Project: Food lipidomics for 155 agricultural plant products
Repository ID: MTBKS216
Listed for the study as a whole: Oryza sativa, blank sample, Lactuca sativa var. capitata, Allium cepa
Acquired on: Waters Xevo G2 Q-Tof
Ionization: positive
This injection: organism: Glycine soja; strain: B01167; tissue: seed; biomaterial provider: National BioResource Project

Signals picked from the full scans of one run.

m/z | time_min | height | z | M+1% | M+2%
164.955 | 12.87 | 6.5e2 | - | - | -
245.143 | 12.87 | 6.2e2 | - | - | -
512.851 | 12.88 | 9.9e2 | - | - | -
601.922 | 12.88 | 9.5e2 | - | - | -
498.846 | 12.88 | 8.0e2 | - | - | -
195.126 | 12.88 | 7.7e2 | - | - | -
419.308 | 12.89 | 9.6e2 | - | - | -
872.765 | 12.89 | 7.3e2 | - | - | -
288.179 | 12.89 | 7.3e2 | - | - | -
246.174 | 12.89 | 7.0e2 | - | - | -
894.731 | 12.89 | 6.2e2 | - | - | -
569.902 | 12.89 | 1.0e3 | - | - | -
269.138 | 12.89 | 6.0e2 | - | - | -
392.289 | 12.89 | 5.8e2 | - | - | -
129.104 | 12.90 | 8.9e2 | - | - | -
211.133 | 12.90 | 1.7e3 | - | - | -
139.052 | 12.90 | 5.7e2 | - | - | -
157.088 | 12.90 | 9.3e2 | - | - | -
187.096 | 12.90 | 6.9e2 | - | - | -
153.093 | 12.91 | 7.1e2 | - | - | -
209.117 | 12.91 | 6.6e2 | - | - | -
119.091 | 12.92 | 7.2e2 | - | - | -
302.197 | 12.92 | 6.7e2 | - | - | -
195.123 | 12.92 | 5.9e2 | - | - | -
225.108 | 12.93 | 8.6e2 | - | - | -
241.146 | 12.93 | 7.4e2 | - | - | -
187.099 | 12.93 | 6.9e2 | - | - | -
267.119 | 12.93 | 6.3e2 | - | - | -
125.062 | 12.93 | 5.8e2 | - | - | -
156.078 | 12.94 | 1.2e3 | - | - | -
239.130 | 12.94 | 7.4e2 | - | - | -
318.191 | 12.94 | 6.7e2 | - | - | -
253.140 | 12.94 | 6.9e2 | - | - | -
213.150 | 12.94 | 6.5e2 | - | - | -
714.490 | 12.95 | 1.3e3 | - | - | -
101.062 | 12.95 | 6.3e2 | - | - | -
267.140 | 12.95 | 7.1e2 | - | - | -
141.090 | 12.96 | 7.0e2 | - | - | -
213.112 | 12.96 | 9.1e2 | - | - | -
211.096 | 12.96 | 8.3e2 | - | - | -
